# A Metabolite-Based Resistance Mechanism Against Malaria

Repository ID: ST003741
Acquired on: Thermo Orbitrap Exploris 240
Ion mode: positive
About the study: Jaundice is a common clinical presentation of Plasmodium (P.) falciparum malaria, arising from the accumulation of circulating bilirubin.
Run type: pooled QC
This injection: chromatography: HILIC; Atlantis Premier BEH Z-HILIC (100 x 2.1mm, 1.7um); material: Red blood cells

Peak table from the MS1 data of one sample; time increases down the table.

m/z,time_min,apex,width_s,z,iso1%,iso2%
98.9810,15.84,2.0e5,27,-,-,-
669.0782,15.84,1.8e5,10,-,-,-
805.6355,15.85,4.7e5,18,-,-,-
857.2676,15.85,3.9e5,32,-,-,-
887.5258,15.85,3.8e5,7,-,-,-
797.7894,15.85,3.4e5,30,-,-,-
839.3323,15.85,3.2e5,7,-,-,-
172.1329,15.85,3.2e5,173,-,-,-
723.2397,15.85,3.1e5,29,-,-,-
793.9985,15.85,3.0e5,26,-,-,-
845.6630,15.85,3.0e5,6,-,-,-
888.7618,15.85,2.8e5,7,-,-,-
887.9978,15.85,2.6e5,65,-,-,-
889.2337,15.85,2.6e5,13,-,-,-
836.2732,15.85,2.6e5,9,-,-,-
890.2330,15.85,2.6e5,6,-,-,-
846.5527,15.85,2.5e5,15,-,-,-
888.6437,15.85,2.5e5,9,-,-,-
850.5594,15.85,2.4e5,18,-,-,-
857.6688,15.85,2.4e5,33,2,118,-
836.9970,15.85,2.3e5,10,-,-,-
886.9380,15.85,2.1e5,12,-,-,-
796.3681,15.87,6.2e5,9,-,-,-
892.1167,15.87,5.2e5,15,-,-,-
843.9444,15.87,5.2e5,12,-,-,-
797.8422,15.87,4.9e5,23,-,-,-
93.4821,15.87,3.5e5,66,-,-,-
813.1095,15.87,3.4e5,13,-,-,-
800.2078,15.87,3.4e5,13,-,-,-
170.1172,15.87,2.9e5,47,-,-,-
98.9744,15.87,2.4e5,22,-,-,-
885.6320,15.87,2.4e5,20,-,-,-
838.4981,15.87,2.2e5,43,-,-,-
779.4262,15.87,2.1e5,30,-,-,-
188.1278,15.87,1.9e5,76,-,-,-
758.3506,15.87,1.9e5,13,-,-,-
93.5068,15.87,1.4e5,29,-,-,-
838.7763,15.88,5.8e5,9,-,-,-
892.8789,15.88,5.6e5,5,-,-,-
340.0803,15.88,5.3e5,9,-,-,-
794.7349,15.88,5.0e5,7,-,-,-
794.6296,15.88,4.8e5,9,-,-,-
857.3683,15.88,4.7e5,19,-,-,-
889.4698,15.88,4.3e5,9,-,-,-
896.7027,15.88,4.1e5,14,-,-,-
857.5687,15.88,3.8e5,19,-,-,-
896.6429,15.88,3.6e5,12,-,-,-
885.6860,15.88,3.2e5,12,-,-,-
896.8193,15.88,2.9e5,23,-,-,-
887.1725,15.88,2.9e5,30,-,-,-
893.6455,15.88,2.8e5,10,-,-,-
847.9396,15.88,2.4e5,9,-,-,-
98.9679,15.88,2.3e5,18,-,-,-
98.9614,15.88,2.1e5,26,-,-,-
756.3487,15.88,1.8e5,7,-,-,-
93.4574,15.88,1.4e5,11,-,-,-
889.6449,15.90,5.9e5,9,-,-,-
796.2106,15.90,5.4e5,28,-,-,-
796.4210,15.90,4.6e5,6,-,-,-
842.8880,15.90,4.1e5,6,-,-,-
849.1056,15.90,3.6e5,8,1,67,-
846.6069,15.90,3.4e5,10,-,-,-
887.4088,15.90,3.4e5,16,-,-,-
846.7188,15.90,3.4e5,10,-,-,-
779.6089,15.90,3.2e5,39,-,-,-
93.4698,15.90,3.0e5,103,-,-,-
896.7598,15.90,3.0e5,17,-,-,-
799.7350,15.90,2.6e5,12,-,-,-
794.4721,15.90,2.5e5,9,-,-,-
897.0557,15.90,2.2e5,7,-,-,-
88.5680,15.90,2.2e5,113,-,-,-
794.5259,15.90,1.9e5,10,-,-,-
93.5007,15.90,1.9e5,62,-,-,-
721.1445,15.92,5.7e5,58,-,-,-
893.1162,15.92,5.4e5,10,-,-,-
805.7924,15.92,5.2e5,20,-,-,-
891.3530,15.92,5.1e5,11,-,-,-
842.2776,15.92,5.1e5,6,3,98,-
840.6668,15.92,4.7e5,7,-,-,-
794.8411,15.92,4.3e5,62,-,-,-
887.3485,15.92,3.9e5,7,-,-,-
759.7018,15.92,3.0e5,13,2,77,-
844.8303,15.92,2.9e5,12,-,-,-
759.8477,15.92,2.6e5,6,-,-,-
894.3487,15.92,2.4e5,13,-,-,-
802.4191,15.92,2.4e5,12,-,-,-
758.1011,15.92,2.3e5,7,-,-,-
795.3670,15.92,2.0e5,5,-,-,-
797.7388,15.92,2.0e5,7,-,-,-
801.5232,15.92,1.9e5,16,-,-,-
840.6106,15.93,5.6e5,11,-,-,-
843.9996,15.93,5.0e5,9,-,-,-
799.9968,15.93,4.5e5,43,-,-,-
841.8885,15.93,4.5e5,9,-,-,-
838.2204,15.93,4.1e5,18,-,-,-
896.4075,15.93,3.7e5,15,-,-,-
893.5297,15.93,3.5e5,20,-,-,-
800.3667,15.93,2.4e5,6,-,-,-
837.2740,15.93,2.0e5,7,-,-,-
850.0564,15.93,2.0e5,7,-,-,-
857.0680,15.93,1.7e5,7,-,-,-
894.1703,15.95,5.4e5,5,-,-,-
838.8324,15.95,5.2e5,9,-,-,-
842.8336,15.95,5.1e5,9,-,-,-
896.5255,15.95,4.5e5,10,-,-,-
838.6653,15.95,4.4e5,8,2,59,-
893.8190,15.95,3.2e5,20,-,-,-
889.5266,15.95,2.3e5,7,-,-,-
837.1635,15.95,2.3e5,18,-,-,-
886.5831,15.95,2.3e5,6,-,-,-
793.7869,15.95,2.0e5,23,-,-,-
842.1103,15.96,4.9e5,26,-,-,-
891.2946,15.96,4.0e5,19,-,-,-
888.9993,15.96,3.5e5,15,-,-,-
890.2923,15.96,3.4e5,15,-,-,-
794.2091,15.96,2.3e5,45,-,-,-
896.2906,15.96,2.3e5,11,-,-,-
857.1677,15.96,2.1e5,27,-,-,-
847.8871,15.96,1.8e5,9,-,-,-
760.2988,15.96,1.7e5,12,-,-,-
892.9975,15.98,4.3e5,52,-,-,-
844.3293,15.98,4.0e5,32,-,-,-
797.8952,15.98,3.5e5,26,-,-,-
794.3141,15.98,3.0e5,7,-,-,-
797.6320,15.98,2.8e5,22,-,-,-
843.2192,15.98,2.6e5,36,-,-,-
885.5780,15.98,2.3e5,21,-,-,-
837.8865,15.98,2.2e5,21,-,-,-
837.8303,15.98,2.2e5,15,3,237,-
795.5792,15.98,2.1e5,7,-,-,-
843.0541,15.98,2.0e5,8,-,-,-
760.4487,15.98,1.9e5,7,-,-,-
88.5504,15.98,1.8e5,84,-,-,-
889.7633,15.99,6.1e5,6,-,-,-
759.1489,15.99,5.0e5,6,2,90,-
796.4740,15.99,4.8e5,6,-,-,-
800.0495,15.99,4.6e5,16,-,-,-
838.1084,15.99,4.1e5,9,2,67,-
890.0570,15.99,3.8e5,8,-,-,-
839.5546,15.99,3.3e5,22,-,-,-
847.0534,15.99,3.0e5,28,-,-,-
842.9990,15.99,2.3e5,10,-,-,-
800.4712,15.99,2.3e5,9,-,-,-
688.4565,15.99,2.2e5,16,-,-,-
895.1121,15.99,1.7e5,9,-,-,-
798.6851,15.99,1.7e5,8,-,-,-
850.4473,16.01,4.1e5,9,-,-,-
844.1624,16.01,3.4e5,22,-,-,-
805.7410,16.01,3.3e5,33,-,-,-
837.9425,16.01,3.1e5,11,3,90,-
885.5241,16.01,2.8e5,6,1,61,-
802.2074,16.01,2.6e5,11,-,-,-
88.5621,16.01,2.1e5,69,-,-,-
802.5237,16.01,1.5e5,4,-,-,-
857.7699,16.01,1.4e5,10,-,-,-
721.5262,16.02,3.9e5,9,-,-,-
798.8932,16.02,3.1e5,10,-,-,-
760.0973,16.02,3.0e5,16,-,-,-
756.9510,16.02,2.7e5,7,-,-,-
844.9422,16.02,2.5e5,15,-,-,-
759.8981,16.02,1.9e5,15,-,-,-
760.0464,16.02,1.9e5,10,-,-,-
846.4423,16.02,1.6e5,7,-,-,-
759.1001,16.02,1.5e5,11,-,-,-
844.4404,16.04,5.4e5,31,-,-,-
759.2003,16.04,3.7e5,7,-,-,-
838.0533,16.04,3.6e5,42,2,56,-
893.7597,16.04,3.5e5,35,-,-,-
723.2878,16.04,2.6e5,32,-,-,-
794.5256,16.04,2.3e5,11,-,-,-
890.2339,16.04,2.0e5,13,-,-,-
846.2737,16.04,1.8e5,8,3,189,-
845.0541,16.04,1.8e5,14,-,-,-
886.7617,16.04,1.8e5,7,-,-,-
757.6016,16.06,5.4e5,17,-,-,-
759.5517,16.06,4.5e5,9,-,-,-
798.4742,16.06,3.8e5,17,-,-,-
794.8934,16.06,3.7e5,26,-,-,-
893.7011,16.06,3.3e5,46,-,-,-
896.7019,16.06,2.8e5,7,-,-,-
688.6384,16.06,2.6e5,7,-,-,-
723.0968,16.06,2.4e5,19,3,121,-
813.1612,16.06,2.4e5,13,-,-,-
756.6016,16.06,2.4e5,20,-,-,-
795.6326,16.06,1.9e5,6,-,-,-
850.1122,16.06,1.6e5,4,-,-,-
721.3834,16.07,4.9e5,11,-,-,-
888.8222,16.07,2.8e5,12,-,-,-
755.0497,16.07,2.0e5,15,-,-,-
756.7023,16.07,1.2e5,5,-,-,-
98.9613,16.07,9.7e4,6,-,-,-
888.4675,16.09,2.3e5,16,-,-,-
836.8322,16.09,2.2e5,8,-,-,-
758.4009,16.09,1.9e5,8,-,-,-
847.9972,16.09,1.9e5,12,-,-,-
890.1763,16.09,1.9e5,6,-,-,-
760.1475,16.09,1.8e5,13,-,-,-
892.5275,16.09,1.3e5,6,-,-,-
93.4575,16.09,1.3e5,29,-,-,-
60.0443,16.09,1.1e5,5,-,-,-
